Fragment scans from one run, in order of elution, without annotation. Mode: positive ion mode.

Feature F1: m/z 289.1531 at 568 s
140.8155;152,184.8931;526,191.1835;294,220.9236;428,233.0856;901,246.0957;152,267.0711;482,270.1960;54,289.1517;999

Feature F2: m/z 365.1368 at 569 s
90.9762;322,129.9865;158,158.9592;168,226.9486;999,243.0952;154,245.7212;77,252.8951;144,296.1064;123,300.1440;137,307.1911;130,355.9283;21,363.2454;950,365.1391;322

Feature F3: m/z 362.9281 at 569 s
90.9757;359,158.9626;551,226.2682;36,226.9510;999,227.9718;94,228.9494;85,228.9705;70,242.0504;39,289.0257;24,306.2567;70,344.1842;109,345.1449;65,345.2410;23,350.1656;54,357.7815;52,358.7119;37,360.0626;28,361.3099;54

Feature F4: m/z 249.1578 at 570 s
122.1286;22,150.1326;237,181.9550;174,249.1575;999

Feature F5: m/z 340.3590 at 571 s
97.1010;141,128.1010;74,172.1708;75,205.1929;117,209.1575;74,214.2306;136,216.9218;89,223.1032;83,263.7607;115,270.8408;100,270.9882;45,271.0177;28,271.0406;55,290.7608;72,303.2933;81,303.3175;60,322.2518;90,326.1542;94,338.1083;100,338.3462;190,338.3792;113,340.3603;999

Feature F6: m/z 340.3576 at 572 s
97.0675;147,107.0841;166,109.0994;158,111.1147;166,135.0008;102,135.1188;178,150.1253;206,156.1342;99,181.1612;164,181.8745;189,184.1684;116,203.0659;107,227.1732;166,227.9568;99,271.8635;96,272.2213;158,329.6785;34,338.3419;150,340.3550;999

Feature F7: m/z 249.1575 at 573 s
248.1353;135,249.0390;115,249.0724;184,249.1593;999

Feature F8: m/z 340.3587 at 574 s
92.9761;313,96.0816;301,100.0806;390,112.0837;414,116.1077;301,125.0934;355,163.1543;402,173.1484;378,174.9364;213,209.1598;165,233.2268;438,270.9776;290,305.1321;230,322.3223;296,338.3430;319,340.3577;999

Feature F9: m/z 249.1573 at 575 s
149.1052;999,150.1276;978,175.9118;625,230.8775;583,231.1346;666,246.1358;687

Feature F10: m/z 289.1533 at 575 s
96.9263;529,102.0514;999,149.1343;691,150.1325;779,212.9039;88,233.0872;691,247.0922;632,275.0324;779,277.0560;705,287.1539;691

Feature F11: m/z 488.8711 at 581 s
145.1034;253,150.1328;357,152.8788;39,158.9646;266,162.9514;240,210.1834;298,216.9237;324,218.9226;331,226.9508;999,227.2243;149,227.9780;266,229.0731;260,294.9329;370,336.9237;162,351.0378;214,352.9082;246,354.9002;240,362.9311;370,363.9269;214,367.4036;285,410.8543;357,419.2349;130,419.3368;182,420.8860;246,431.9251;227,432.3513;182,453.7899;402,468.3017;305,472.2983;266,486.3675;383,487.3657;772

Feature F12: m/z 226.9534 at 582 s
90.9769;974,91.1050;34,91.8761;38,97.1028;94,111.1294;135,114.0924;79,143.9572;92,145.9556;58,152.0162;92,158.9644;999,159.1979;34,168.1416;103,184.1036;97,184.9877;76,211.1249;29,226.9508;72

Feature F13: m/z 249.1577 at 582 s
135.0078;246,150.1229;251,207.1416;301,221.9185;216,249.1551;999

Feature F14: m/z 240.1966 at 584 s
107.0800;90,152.1045;96,158.9669;75,163.1495;129,181.1569;177,198.1331;83,205.0074;79,237.7564;50,238.1432;75,240.1960;999

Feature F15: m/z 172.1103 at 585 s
148.9778;999

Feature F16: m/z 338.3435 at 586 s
90.9742;387,103.1240;204,150.1294;415,151.1318;217,184.1740;306,199.1796;401,200.9502;272,224.7531;41,224.8844;313,269.2644;320,273.0397;279,336.8434;367,338.3443;999

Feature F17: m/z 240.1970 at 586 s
96.0859;146,123.1183;101,125.0960;112,139.1227;156,140.9691;16,158.9622;86,172.8820;94,181.1638;169,182.1594;83,240.1979;999

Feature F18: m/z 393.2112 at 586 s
129.9911;294,156.1717;294,158.9647;212,216.9161;61,226.9606;104,227.9571;160,265.9503;225,268.8794;156,320.3007;212,391.2232;56,393.2112;999

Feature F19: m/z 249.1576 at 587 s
208.1600;274,227.0265;32,249.1578;999

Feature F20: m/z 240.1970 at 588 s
107.0863;70,111.0812;90,113.1019;75,123.0763;96,124.0785;82,125.0952;121,163.1522;19,176.1578;64,181.1499;102,183.0871;42,227.0414;91,240.1955;999

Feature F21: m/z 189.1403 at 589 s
134.0960;140,147.9321;156,148.9348;116,149.1247;53,162.1318;140,172.1133;59,178.9901;96,189.1400;999

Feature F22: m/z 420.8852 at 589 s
216.9210;999,217.1241;287,218.8695;108,218.9166;736,226.9510;586,227.9629;263,228.0440;66,284.9060;114,286.9150;311,348.3284;239,349.3320;293,352.8934;263,354.8927;251,359.2551;329,375.3077;191,376.3266;353,393.3396;407,397.1102;161

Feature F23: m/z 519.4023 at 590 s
90.9770;296,119.0863;230,134.1052;144,158.9621;152,197.9876;243,226.9506;317,230.2463;136,263.1619;999,264.1664;604,299.2722;210,312.8819;140,362.9348;95,381.2766;218,381.3037;177,382.2954;107,385.8955;136,401.9514;127,419.1492;185,460.8249;218,480.8310;197,516.3816;119,517.2412;115,517.3182;292,517.3544;160,517.3906;115,517.4540;127,519.4016;913

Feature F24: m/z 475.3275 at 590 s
90.9760;105,116.0523;102,121.0118;63,158.9659;94,163.9743;10,208.9445;70,218.9284;58,226.9529;62,245.2253;52,268.9607;70,282.9476;75,322.7592;81,342.8639;55,343.1403;81,346.2885;97,360.3121;44,360.3461;58,363.2572;104,404.9296;63,406.3209;63,406.3926;58,407.3119;29,407.3481;70,408.3448;65,410.8421;47,439.3480;31,466.2882;41,473.2285;66,473.3217;79,473.3542;112,473.6573;102,475.3246;999

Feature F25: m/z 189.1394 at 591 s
121.9727;118,147.9316;105,148.9330;131,149.1193;277,160.1135;146,165.9580;118,189.1373;999

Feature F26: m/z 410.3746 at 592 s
95.0859;153,125.0959;142,125.1338;147,129.1189;142,139.1155;161,154.1240;164,160.9480;184,182.1780;145,184.1686;147,226.1785;161,226.2234;220,226.9484;206,238.2100;147,238.2356;245,243.9524;186,255.9521;134,272.9443;156,274.9702;161,278.2504;264,292.2586;139,293.2741;136,333.3150;173,338.3455;300,339.3441;167,348.3340;161,358.3143;170,367.3727;153,372.2297;142,374.3080;134,376.0330;145,376.3157;754,377.3250;206,391.3293;164,408.3252;320,408.3539;181,410.3772;999

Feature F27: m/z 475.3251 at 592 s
200.9579;123,201.9501;138,210.8880;70,226.9545;116,271.9851;101,305.1643;151,336.9236;68,352.1835;138,360.3197;123,404.3091;70,406.3379;300,407.3040;96,407.3321;106,414.2943;81,457.3156;78,472.8261;126,473.1464;133,473.3005;113,473.3412;98,473.4365;98,473.6617;106,473.8220;23,475.3270;999

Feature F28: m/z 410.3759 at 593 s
100.0767;146,111.1192;192,114.0944;134,125.1358;195,135.1141;146,150.1277;165,163.1443;149,170.1553;198,182.1509;149,210.1889;134,226.9443;140,236.2030;140,238.2292;186,275.2372;158,291.2628;146,292.2623;174,303.3067;204,306.2822;195,315.2963;134,320.3334;146,322.2692;143,333.3091;140,334.3228;161,338.3407;210,339.3348;274,341.2696;137,348.3309;195,349.2870;155,349.3333;137,351.3394;155,367.3687;155,368.3573;201,371.1778;161,376.3209;862,394.3305;189,410.3734;999

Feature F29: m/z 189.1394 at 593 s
143.9810;150,147.9241;59,149.1221;208,189.1384;999

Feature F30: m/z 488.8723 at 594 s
90.9781;378,158.9671;480,159.0171;197,159.1250;220,216.9207;795,216.9538;393,218.9205;464,226.7892;244,226.9504;889,227.1910;425,227.9549;401,228.9523;456,230.9350;244,234.9414;385,265.9595;385,285.1072;330,294.9392;212,298.9070;244,313.2054;212,351.2722;330,352.9020;999,353.0949;417,354.8901;244,356.0667;370,362.9285;315,366.9073;338,404.9050;409,408.4207;354,417.2602;315,420.8835;315,421.8790;307,444.3549;385,445.3498;409,447.2502;244,487.3083;362,487.3522;543

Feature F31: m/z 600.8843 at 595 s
90.9759;557,158.9693;184,218.9282;177,226.9525;999,227.9476;209,228.9553;230,241.1439;159,294.9305;165,326.9989;134,336.9305;143,362.9254;377,366.9226;125,377.3458;168,378.0807;152,402.2543;109,405.9590;109,430.9126;532,431.9169;156,464.8663;112,498.8922;118,498.9193;240,502.8715;121,503.0054;121,562.4877;159,565.3801;131,566.9291;168,575.3995;149,593.3296;168,597.9293;174,598.4063;112,598.4642;131

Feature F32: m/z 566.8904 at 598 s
90.9774;382,106.9523;175,158.9659;531,214.9271;208,220.9322;405,226.9491;999,227.9586;186,278.8845;182,288.9159;219,288.9354;212,294.9401;197,296.8667;264,300.9143;379,303.8303;137,306.8977;223,338.9061;182,356.9115;189,362.9228;724,363.9361;290,365.8369;149,366.3129;193,418.2365;178,420.8904;204,424.8848;160,430.9159;546,431.9143;204,434.7417;160,486.8629;189,492.8888;160,498.8955;186,522.1224;160,535.4719;204,542.9684;234,549.6243;282,561.8459;186,564.4282;160

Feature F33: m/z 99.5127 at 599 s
75.0103;265,79.0024;254,79.0179;999,80.9370;184,84.9974;230,86.9553;254,88.0029;273,88.0239;599,89.0003;234,91.0055;219,92.9516;211,97.0096;438,97.0303;223

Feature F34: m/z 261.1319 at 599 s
82.0275;100,90.9784;71,116.9760;92,160.8849;77,199.0924;77,208.1455;82,208.9502;74,214.9214;41,220.9301;138,242.9214;54,256.9081;87,259.1075;61,261.1317;999

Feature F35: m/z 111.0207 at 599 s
79.0183;276,82.0221;290,84.9485;200,87.0042;480,88.0026;642,88.0257;328,88.9984;328,91.0102;290,91.0273;619,97.0107;604,97.0303;447,97.9539;228,98.0051;338,98.9611;209,99.0125;314,100.0126;999,100.0370;128,102.0348;266,102.0697;243,109.0209;342

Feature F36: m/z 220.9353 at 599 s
84.9607;197,90.9191;242,90.9775;999,112.9580;354,124.9690;188,129.9003;229,142.9680;184,168.8935;197,180.9444;264,180.9899;184,205.0104;220,209.9612;260,214.9273;143,220.9371;336

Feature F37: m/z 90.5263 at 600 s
79.0172;671,79.1049;75,80.9888;39,82.0183;92,87.0079;141,88.0037;199,88.0237;999,88.9992;75

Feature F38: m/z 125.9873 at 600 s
84.9593;999,101.0206;128,102.9733;124,113.9414;126,117.9573;96

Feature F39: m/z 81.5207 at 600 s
79.0179;999,79.0784;56

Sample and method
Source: Homo sapiens
MS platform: maXis
Study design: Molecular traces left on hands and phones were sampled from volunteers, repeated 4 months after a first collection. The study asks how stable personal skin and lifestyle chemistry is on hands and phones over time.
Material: phone surface swab
Time: 4 months after first collection (Time2)
Method: maXis Impact, ESI positive
Extract: ethanol-water (1:1)
Title: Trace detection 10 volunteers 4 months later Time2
